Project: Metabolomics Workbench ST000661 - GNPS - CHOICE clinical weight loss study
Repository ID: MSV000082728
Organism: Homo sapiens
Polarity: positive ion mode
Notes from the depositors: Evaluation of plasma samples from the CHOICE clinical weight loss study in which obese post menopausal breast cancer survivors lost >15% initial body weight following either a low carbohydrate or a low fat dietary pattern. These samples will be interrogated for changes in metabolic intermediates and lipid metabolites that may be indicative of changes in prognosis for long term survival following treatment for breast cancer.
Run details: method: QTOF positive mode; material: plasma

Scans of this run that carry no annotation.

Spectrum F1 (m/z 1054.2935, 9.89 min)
High [above 30% of base peak]: 1054.2913 | Mid [10-30%]: 355.0703 623.5074 | Low [below 10%]: 221.0833 281.0505 295.1047 341.0211 415.0418 429.0862 503.1093 577.1272 647.5010 649.5194 1037.2605

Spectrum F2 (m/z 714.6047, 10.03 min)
High [above 30% of base peak]: 369.3499 714.5970 | Mid [10-30%]: 385.3451 | Low [below 10%]: 135.1165 147.1166 161.1301 165.1630 189.1645 205.1982 229.1944 243.2134 259.2419 287.2797 367.3418

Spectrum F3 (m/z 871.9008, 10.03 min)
High [above 30% of base peak]: 572.4736 573.4852 574.4881 575.5003 576.5038 597.4849 598.4887 599.5005 600.5037 854.7282 | Mid [10-30%]: 261.2212 571.4702 602.5189 836.7183

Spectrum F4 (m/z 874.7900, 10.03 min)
High [above 30% of base peak]: 573.4853 574.4876 575.4952 576.5013 577.5047 598.4883 599.4969 600.4999 601.5060 602.5156 857.7356 | Mid [10-30%]: 572.4720 578.5090 597.4861

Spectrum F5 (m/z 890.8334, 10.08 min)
High [above 30% of base peak]: 575.4998 603.5310 | Mid [10-30%]: 577.5203 | Low [below 10%]: 264.2707 591.4969 602.5291 608.5958 610.5915 617.5102 619.5341 626.6086 872.8414 873.7502 887.9289

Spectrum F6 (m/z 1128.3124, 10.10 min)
High [above 30% of base peak]: 1128.3112 | Mid [10-30%]: 355.0683 429.0876 | Low [below 10%]: 221.0829 250.9821 281.0532 295.1034 341.0158 369.1198 415.0371 503.1029 577.1174 651.5250 1111.2968

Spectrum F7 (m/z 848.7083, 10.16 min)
High [above 30% of base peak]: 548.4742 549.4814 550.4901 551.4929 574.4898 575.4948 576.5043 577.5082 602.5204 603.5244 | Mid [10-30%]: 547.4713 573.4846 831.7313 | Low [below 10%]: 601.5151

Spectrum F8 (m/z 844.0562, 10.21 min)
High [above 30% of base peak]: 165.0932 184.0728 265.2695 299.1316 415.3497 427.3514 499.4408 561.4989 577.4213 631.9968 826.7119 826.7545 | Mid [10-30%]: 630.9688

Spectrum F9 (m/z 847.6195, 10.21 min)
High [above 30% of base peak]: 548.4715 549.4850 550.4882 573.4854 574.4886 575.5013 576.5034 | Mid [10-30%]: 547.4698 551.5005 552.5034 578.5197 602.5201 830.7279 | Low [below 10%]: 601.5159

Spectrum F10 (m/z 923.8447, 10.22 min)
High [above 30% of base peak]: 576.5052 601.5178 602.5207 604.5363 624.5047 626.5208 906.7601 | Mid [10-30%]: 339.2896 575.5015 603.5319 623.5022 625.5178 650.5195 | Low [below 10%]: 287.2369

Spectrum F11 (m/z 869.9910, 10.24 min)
High [above 30% of base peak]: 855.7329 | Mid [10-30%]: 264.2659 265.2716 543.4786 573.4855 575.5037 587.5965 588.5900 599.4883 599.5063 | Low [below 10%]: 263.2542 266.2727 525.4620 837.7482

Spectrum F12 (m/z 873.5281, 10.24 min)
High [above 30% of base peak]: 575.5013 576.5043 599.5007 600.5049 856.7432 | Mid [10-30%]: 573.4857 574.4893 577.5165 578.5203 601.5146 602.5196 855.7377 | Low [below 10%]: 263.2368 838.7350

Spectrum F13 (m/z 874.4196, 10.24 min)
High [above 30% of base peak]: 574.4883 575.5012 576.5045 599.5011 600.5040 856.7432 | Mid [10-30%]: 573.4826 577.5120 578.5208 601.5129 602.5213 857.7479 | Low [below 10%]: 603.5216 838.7371

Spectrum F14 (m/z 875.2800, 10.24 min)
High [above 30% of base peak]: 575.4969 576.5045 577.5087 600.5054 601.5082 857.7477 | Mid [10-30%]: 574.4864 578.5215 579.5240 599.5002 602.5200 603.5229 | Low [below 10%]: 573.4859 839.7339

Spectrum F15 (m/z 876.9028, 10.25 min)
High [above 30% of base peak]: 576.4990 577.5066 578.5105 579.5161 601.5078 602.5122 603.5168 859.7542 | Mid [10-30%]: 575.4927 580.5259 581.5262 600.5056 604.5267 605.5293

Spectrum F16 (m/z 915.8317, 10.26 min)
High [above 30% of base peak]: 575.4971 599.4984 601.5136 603.5292 881.7570 | Mid [10-30%]: 263.2346 265.2518 625.5172 | Low [below 10%]: 59.0640 337.2734 339.2857 627.5244 633.4748 863.7371

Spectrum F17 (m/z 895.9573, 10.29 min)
High [above 30% of base peak]: 892.7485 | Mid [10-30%]: 262.2528 577.5217 579.5259 597.4817 878.7289 892.9139 | Low [below 10%]: 264.2623 575.5037 576.5043 612.5822 614.6073 827.6938 893.0338

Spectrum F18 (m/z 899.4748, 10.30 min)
High [above 30% of base peak]: 575.4998 599.5004 600.5037 601.5163 602.5189 603.5329 881.7542 882.7574 | Mid [10-30%]: 339.2900 576.5012 577.5164 604.5353 625.5142 626.5184

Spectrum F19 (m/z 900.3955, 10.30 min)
High [above 30% of base peak]: 576.5059 599.5002 600.5017 601.5157 602.5180 603.5306 604.5379 626.5170 882.7584 | Mid [10-30%]: 575.5011 577.5112 578.5197 625.5161 883.7661

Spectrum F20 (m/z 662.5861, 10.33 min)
High [above 30% of base peak]: 369.3477 | Mid [10-30%]: 175.1512 259.2418 287.2724 367.3355 369.3649 | Low [below 10%]: 121.0999 135.1176 161.1311 257.2226 367.3607

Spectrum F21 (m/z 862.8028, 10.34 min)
High [above 30% of base peak]: 561.4809 562.4892 563.4910 564.5005 565.5082 576.5045 577.5087 588.5016 589.5143 590.5211 602.5205 603.5231 604.5358 605.5394

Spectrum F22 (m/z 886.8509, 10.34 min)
High [above 30% of base peak]: 587.5009 589.5168 599.5010 601.5165 | Mid [10-30%]: 591.5318 869.7562 | Low [below 10%]: 263.2368 563.5024 575.5010 603.5291 613.5164 615.5317 851.7459 868.8430

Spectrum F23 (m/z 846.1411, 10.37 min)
High [above 30% of base peak]: 264.2788 265.2707 266.2737 587.5811 589.6069 827.6997 828.8405 | Mid [10-30%]: 548.5667

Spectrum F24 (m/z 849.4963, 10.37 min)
High [above 30% of base peak]: 549.4859 550.4898 551.5011 552.5056 575.5010 576.5056 577.5162 578.5192 | Low [below 10%]: 239.2361 313.2745 603.5330 604.5352 832.7410 847.0790

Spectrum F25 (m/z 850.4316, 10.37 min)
High [above 30% of base peak]: 550.4880 552.5059 575.5023 576.5055 577.5123 578.5196 | Mid [10-30%]: 549.4865 551.5021 | Low [below 10%]: 553.5069 579.5233 603.5322 604.5364 832.7474 847.0742

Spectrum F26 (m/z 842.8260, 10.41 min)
High [above 30% of base peak]: 842.8257 | Mid [10-30%]: 264.2690 586.5877 | Low [below 10%]: 184.0710 236.2392 340.3467 364.3592 392.3845 537.4957 560.5756 586.6243 614.6227

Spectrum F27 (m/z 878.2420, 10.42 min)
High [above 30% of base peak]: 575.4976 576.5035 577.5094 578.5138 579.5225 580.5264 601.5124 602.5202 603.5232 604.5277 | Mid [10-30%]: 860.7689 | Low [below 10%]: 265.2501 605.5361 874.7784

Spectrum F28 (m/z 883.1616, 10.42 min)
High [above 30% of base peak]: 879.7363 | Mid [10-30%]: 601.5142 | Low [below 10%]: 278.2856 575.4918 575.5147 577.5103 597.4784 599.4987 602.5060 603.5133 604.5209 623.4979 624.4931 626.6129

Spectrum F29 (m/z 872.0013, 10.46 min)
High [above 30% of base peak]: 589.5145 601.5182 857.7161 | Mid [10-30%]: 264.2665 574.5046 575.4951 600.4986 617.5287 853.7624 854.7321 | Low [below 10%]: 265.2692 591.5182 601.4504 629.5186

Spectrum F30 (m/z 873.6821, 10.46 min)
High [above 30% of base peak]: 574.4954 575.4970 576.4987 576.5175 577.5208 599.5111 600.5087 601.5167 856.7451 | Mid [10-30%]: 573.4871 578.5117 603.5289 603.5429 873.6806

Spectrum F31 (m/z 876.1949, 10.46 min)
High [above 30% of base peak]: 575.5024 576.5058 577.5176 578.5211 601.5168 602.5212 | Mid [10-30%]: 604.5359 858.7583 | Low [below 10%]: 263.2372 265.2518 339.2885 574.4882 603.5301 857.8497

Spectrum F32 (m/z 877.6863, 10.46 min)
High [above 30% of base peak]: 576.5024 577.5104 578.5166 579.5228 580.5280 602.5190 603.5252 604.5273 | Mid [10-30%]: 575.5023 601.5228 605.5366 606.5436 860.7543 | Low [below 10%]: 860.7810

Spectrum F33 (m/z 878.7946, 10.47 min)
High [above 30% of base peak]: 878.7950 | Mid [10-30%]: 577.5128 578.5159 579.5223 580.5284 | Low [below 10%]: 576.5016 581.5288 602.5204 603.5239 604.5257 605.5307 606.5419 607.5489 861.7705

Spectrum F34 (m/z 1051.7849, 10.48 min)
High [above 30% of base peak]: 195.0357 577.5148 599.5002 601.5159 603.5286 627.5318 1051.7771 | Mid [10-30%]: 265.2537 339.2898 575.5018 605.5511 883.7877 | Low [below 10%]: 263.2351 883.7614

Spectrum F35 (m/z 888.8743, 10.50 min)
High [above 30% of base peak]: 589.5165 591.5311 601.5163 603.5314 | Mid [10-30%]: 575.5012 615.5323 871.7714 | Low [below 10%]: 263.2362 265.2523 339.2885 577.5158 587.5008 617.5482 885.9717

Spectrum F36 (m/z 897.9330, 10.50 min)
High [above 30% of base peak]: 589.5141 591.5299 601.5118 603.5304 | Mid [10-30%]: 575.5013 615.5292 | Low [below 10%]: 265.2495 339.2902 587.6815 606.6168 616.6265 617.5520 629.5454 871.7757

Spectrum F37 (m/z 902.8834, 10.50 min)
High [above 30% of base peak]: 578.5199 579.5235 601.5112 602.5200 603.5245 604.5343 605.5390 629.5385 885.7780 | Mid [10-30%]: 577.5152 600.5032 607.5526 628.5352 | Low [below 10%]: 606.5535

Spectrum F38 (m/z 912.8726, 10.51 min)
High [above 30% of base peak]: 591.5316 894.8569 | Mid [10-30%]: 287.2366 565.5163 599.4988 613.5172 615.5323 625.5150 895.7691 905.7500 | Low [below 10%]: 264.2678 614.6201 627.5316 632.6312

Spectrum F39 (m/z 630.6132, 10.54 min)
High [above 30% of base peak]: 262.2526 630.6151 | Mid [10-30%]: 264.2662 | Low [below 10%]: 121.1031 133.0970 250.2529 280.2604 347.3028 368.3795 368.3971 600.6069 612.5735 612.5957 612.6172

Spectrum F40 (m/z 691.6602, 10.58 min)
High [above 30% of base peak]: 369.3504 370.3545 | Low [below 10%]: 135.1172 147.1171 149.1332 161.1326 175.1474 189.1632 233.2271 243.2110 244.2147 259.2415 287.2728 674.5930

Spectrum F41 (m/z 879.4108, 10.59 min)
High [above 30% of base peak]: 578.5196 579.5225 604.5353 605.5385 | Mid [10-30%]: 577.5158 603.5312 | Low [below 10%]: 265.2515 266.2546 576.5082 577.6876 580.5298 581.5386 606.5422 861.7789

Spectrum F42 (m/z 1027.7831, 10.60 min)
High [above 30% of base peak]: 195.0372 957.7826 | Mid [10-30%]: 603.5341 882.7627 1027.7682 | Low [below 10%]: 116.9724 577.5219 603.5156 627.5255 967.7965

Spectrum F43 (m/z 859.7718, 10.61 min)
High [above 30% of base peak]: 577.5156 859.7686 | Mid [10-30%]: 603.5286 | Low [below 10%]: 247.2385 265.2541 313.2723 529.4951 562.5403 575.4981 575.7013 579.5282 829.6669 841.7602 857.0459

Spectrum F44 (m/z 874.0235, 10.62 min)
High [above 30% of base peak]: 264.2671 265.2725 573.4818 574.4950 575.5057 576.5005 578.5229 599.4980 600.5035 602.5209 616.6323 617.6358 856.7580 | Mid [10-30%]: 856.7324

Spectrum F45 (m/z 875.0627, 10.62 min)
High [above 30% of base peak]: 575.5013 577.5172 601.5154 | Mid [10-30%]: 603.5331 857.7481 | Low [below 10%]: 247.2461 263.2358 575.5414 575.6979 576.5054 603.5713 618.6155 636.6345 872.0024

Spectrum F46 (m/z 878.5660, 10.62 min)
High [above 30% of base peak]: 577.5159 578.5201 579.5239 604.5356 605.5383 | Mid [10-30%]: 603.5317 | Low [below 10%]: 265.2525 266.2561 575.4978 576.5063 580.5369 581.5401 860.7737 861.7780

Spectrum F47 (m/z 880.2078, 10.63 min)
High [above 30% of base peak]: 578.5182 579.5232 580.5266 604.5359 605.5381 606.5410 | Mid [10-30%]: 577.5144 | Low [below 10%]: 265.2525 576.5023 581.5375 582.5402 603.5349 862.7795 877.0187

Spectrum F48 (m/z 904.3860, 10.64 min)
High [above 30% of base peak]: 603.5312 604.5347 | Mid [10-30%]: 601.5151 602.5187 605.5450 606.5496 | Low [below 10%]: 265.2513 576.5042 577.5162 578.5179 629.5463 630.5494 881.7523 886.7886

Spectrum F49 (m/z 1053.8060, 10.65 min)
High [above 30% of base peak]: 195.0350 | Low [below 10%]: 114.9521 116.9695 195.0623 859.4912 895.7684 946.8018 986.7473

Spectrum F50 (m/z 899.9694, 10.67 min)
High [above 30% of base peak]: 600.5006 602.5198 882.7547 896.7629 896.7952 | Mid [10-30%]: 577.5347 578.5196 599.5057 601.5143 602.5554 617.5325 626.5113 896.8854 | Low [below 10%]: 577.5118

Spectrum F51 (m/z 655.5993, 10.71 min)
High [above 30% of base peak]: 655.5955 | Mid [10-30%]: 287.2532 | Low [below 10%]: 109.1075 135.1199 147.1167 149.1300 159.1177 161.1313 286.2644 313.2937 369.3486 653.5013

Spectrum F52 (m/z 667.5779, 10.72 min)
High [above 30% of base peak]: 369.3507 370.3545 | Low [below 10%]: 135.1169 147.1171 149.1329 161.1322 162.1357 175.1480 189.1639 215.1794 233.2252 243.2112 244.2132 259.2413

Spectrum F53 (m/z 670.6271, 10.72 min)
High [above 30% of base peak]: 369.3501 370.3540 371.3582 372.3579 373.3620 670.6185 | Mid [10-30%]: 147.1166 175.1463 259.2460 | Low [below 10%]: 165.1597 245.2233 288.2726 370.3808 372.3833

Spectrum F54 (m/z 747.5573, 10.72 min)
High [above 30% of base peak]: 319.1934 747.5573 | Mid [10-30%]: 369.3496 379.2130 | Low [below 10%]: 135.1160 161.1340 189.1621 215.1779 257.2253 273.2731 337.2046 337.2191 379.2760 671.5761

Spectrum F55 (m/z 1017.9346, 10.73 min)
High [above 30% of base peak]: 369.3498 1017.9288 | Mid [10-30%]: 933.7852 | Low [below 10%]: 135.1192 147.1178 161.1298 203.1800 205.1937 229.1933 233.2263 649.5834 729.6524 737.6960 959.8044

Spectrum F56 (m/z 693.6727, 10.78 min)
High [above 30% of base peak]: 369.3524 370.3550 | Low [below 10%]: 135.1156 147.1164 161.1312 162.1372 215.1783 243.2119 244.2121 258.2301 259.2400 288.2780 370.2530 676.6127

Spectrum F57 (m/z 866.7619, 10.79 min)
High [above 30% of base peak]: 866.7653 | Mid [10-30%]: 579.5334 | Low [below 10%]: 369.3556 370.3531 551.5092 552.5003 565.5190 577.5091 578.5231 593.5417 593.5600 605.5469 801.5780 808.5823

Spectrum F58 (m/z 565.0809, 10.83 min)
High [above 30% of base peak]: 371.0520 | Mid [10-30%]: 195.0355 329.0065 | Low [below 10%]: 116.9692 210.9072 268.9489 310.9954 353.0446 565.0779

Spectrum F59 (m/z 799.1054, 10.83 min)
High [above 30% of base peak]: 217.0171 411.0453 | Mid [10-30%]: 605.0753 799.0991 | Low [below 10%]: 393.0341 413.7067 587.0424 587.0621

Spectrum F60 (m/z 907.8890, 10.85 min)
High [above 30% of base peak]: 578.5201 605.5403 606.5466 607.5566 608.5609 634.5812 | Mid [10-30%]: 577.5142 604.5348 633.5762 | Low [below 10%]: 59.0640 579.5233 603.5327 609.5723 890.8138

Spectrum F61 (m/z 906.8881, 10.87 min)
High [above 30% of base peak]: 577.5159 604.5352 605.5410 606.5516 607.5576 633.5775 | Mid [10-30%]: 603.5334 | Low [below 10%]: 576.5114 578.5208 579.5220 608.5656 609.5709 632.5670 889.8091

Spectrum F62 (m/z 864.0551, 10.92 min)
High [above 30% of base peak]: 563.5372 564.5401 589.5526 590.5569 | Mid [10-30%]: 577.5168 578.5197 846.7924 | Low [below 10%]: 307.3013 562.7796 592.5717 603.5354 604.5376 606.5408 618.5990

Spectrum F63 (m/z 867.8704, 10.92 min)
High [above 30% of base peak]: 579.5327 580.5362 | Low [below 10%]: 253.2521 578.7012 865.0619

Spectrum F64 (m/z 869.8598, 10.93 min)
High [above 30% of base peak]: 580.5344 581.5392 582.5425 | Mid [10-30%]: 579.5319 | Low [below 10%]: 253.2535 867.0830 867.7732

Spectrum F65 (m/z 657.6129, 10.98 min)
High [above 30% of base peak]: 657.6129 | Mid [10-30%]: 289.2740 369.3534 | Low [below 10%]: 147.1187 163.1535 229.1933 259.2449 281.0119 288.2799 309.0456 310.0414 369.3832 592.3732 640.4438

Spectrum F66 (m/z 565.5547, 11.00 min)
High [above 30% of base peak]: 565.5491 | Mid [10-30%]: 195.0361 371.0551 | Low [below 10%]: 57.0757 85.1023 116.9726 239.2346 310.9918 329.0043 353.0455

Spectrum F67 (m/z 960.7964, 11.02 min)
High [above 30% of base peak]: 604.5375 605.5388 660.5970 661.5984 925.7864 943.7963 | Mid [10-30%]: 603.5315 632.5676 633.5707 659.5954 687.6188 828.6605 943.8478 | Low [below 10%]: 673.5071

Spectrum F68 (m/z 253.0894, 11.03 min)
High [above 30% of base peak]: 59.0643 116.9688 195.0356 | Low [below 10%]: 88.9382 114.9532 134.9791 152.9887 253.0889

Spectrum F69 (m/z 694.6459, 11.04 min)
High [above 30% of base peak]: 579.5320 | Mid [10-30%]: 369.3527 | Low [below 10%]: 407.2517 577.6982 677.5206 677.5316 694.6459

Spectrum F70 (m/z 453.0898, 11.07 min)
High [above 30% of base peak]: 217.0188 259.0647 | Mid [10-30%]: 453.0917 | Low [below 10%]: 187.0336 277.0887

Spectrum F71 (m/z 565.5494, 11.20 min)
High [above 30% of base peak]: 371.0562 565.5568 | Mid [10-30%]: 195.0352 | Low [below 10%]: 116.9693 155.1842 195.0672 310.9958 329.0083

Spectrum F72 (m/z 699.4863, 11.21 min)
High [above 30% of base peak]: 699.4920 | Mid [10-30%]: 579.5329 601.5156 | Low [below 10%]: 120.9666 579.5699 591.3768

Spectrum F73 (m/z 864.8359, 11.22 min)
High [above 30% of base peak]: 565.5576 577.5095 591.5674 | Mid [10-30%]: 476.9623 563.5361 565.5175 593.5859 806.5551 846.9977 847.7999 | Low [below 10%]: 593.1138 605.5630 619.5978 782.5765

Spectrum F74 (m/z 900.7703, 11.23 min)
High [above 30% of base peak]: 165.0915 472.4123 601.5186 603.5310 | Mid [10-30%]: 429.3665 883.7625 | Low [below 10%]: 577.5069 579.5385 599.5151 600.4866 627.5217 706.4968 840.5097 883.8134

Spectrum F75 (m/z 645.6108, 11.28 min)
High [above 30% of base peak]: 645.6124 | Low [below 10%]: 85.1024 195.0413

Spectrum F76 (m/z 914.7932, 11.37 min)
High [above 30% of base peak]: 914.7914 | Mid [10-30%]: 165.0910 486.4292 | Low [below 10%]: 429.3716

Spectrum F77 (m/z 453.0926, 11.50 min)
High [above 30% of base peak]: 217.0180 259.0651 | Mid [10-30%]: 453.0941 | Low [below 10%]: 217.0397 281.9397

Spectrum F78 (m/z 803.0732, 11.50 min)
High [above 30% of base peak]: 393.0358 609.0461 | Mid [10-30%]: 803.0673 | Low [below 10%]: 217.0166 350.9930 377.0599 609.0864 743.0051

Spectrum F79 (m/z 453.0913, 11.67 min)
High [above 30% of base peak]: 217.0173 259.0643 | Mid [10-30%]: 453.0914

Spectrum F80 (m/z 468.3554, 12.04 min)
High [above 30% of base peak]: 468.3565 | Mid [10-30%]: 188.0459 202.0590 425.3403 | Low [below 10%]: 159.0426 189.0518 195.0414 217.0163 244.1093 257.1141 385.9742 427.0104

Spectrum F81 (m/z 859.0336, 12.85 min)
High [above 30% of base peak]: 665.0020 859.0257 | Mid [10-30%]: 448.9929 | Low [below 10%]: 239.0004 393.0343 427.0105 605.0338 607.0757 683.0048 754.8262 754.9730 771.0489 796.9225 799.0783

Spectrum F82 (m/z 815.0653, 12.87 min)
High [above 30% of base peak]: 427.0102 603.0268 621.0384 797.0562 815.0664 | Low [below 10%]: 232.9828 324.9064 340.9018 445.0202 500.9230 518.9368 560.9843

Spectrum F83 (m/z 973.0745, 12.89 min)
High [above 30% of base peak]: 603.0286 973.0718 | Mid [10-30%]: 427.0123 | Low [below 10%]: 516.9177 585.0496 601.1437 779.0529 823.0695 912.9168 921.0605 928.8578 941.9709 942.0229 954.8002

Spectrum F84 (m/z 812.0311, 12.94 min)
High [above 30% of base peak]: 618.0029 812.0315 | Mid [10-30%]: 441.9867 | Low [below 10%]: 515.9005 531.8950 533.9078 575.9566 618.1833

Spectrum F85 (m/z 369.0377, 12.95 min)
High [above 30% of base peak]: 369.0362 | Mid [10-30%]: 116.9659 128.9669 157.0005 193.0220 195.0390 326.9932 | Low [below 10%]: 90.9180 114.9509 132.9703 134.9720 266.9326 292.9865 308.9703

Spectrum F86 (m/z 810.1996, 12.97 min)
High [above 30% of base peak]: 616.1768 | Mid [10-30%]: 810.1933 | Low [below 10%]: 615.9763

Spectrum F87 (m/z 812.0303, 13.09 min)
High [above 30% of base peak]: 618.0040 | Mid [10-30%]: 441.9850 812.0300 | Low [below 10%]: 339.8817 355.8788 515.9006 531.8944 533.9072 575.9490 618.1806

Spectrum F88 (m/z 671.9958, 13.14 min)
High [above 30% of base peak]: 441.9866 618.0046 636.0145 671.9915 | Mid [10-30%]: 477.9602 | Low [below 10%]: 195.0371 339.8798 371.8796 371.9005 439.9655 460.0031 484.0344 515.9059 616.0389

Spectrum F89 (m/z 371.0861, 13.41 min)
High [above 30% of base peak]: 116.9686 195.0356 329.0074 | Mid [10-30%]: 268.9500 310.9971 | Low [below 10%]: 114.9537 134.9790 152.9893 159.0158 184.8562 192.8982 252.9546 295.0005 353.0432

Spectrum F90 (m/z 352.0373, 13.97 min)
High [above 30% of base peak]: 232.9843 293.0020 | Mid [10-30%]: 148.8896 | Low [below 10%]: 146.8725 352.0378
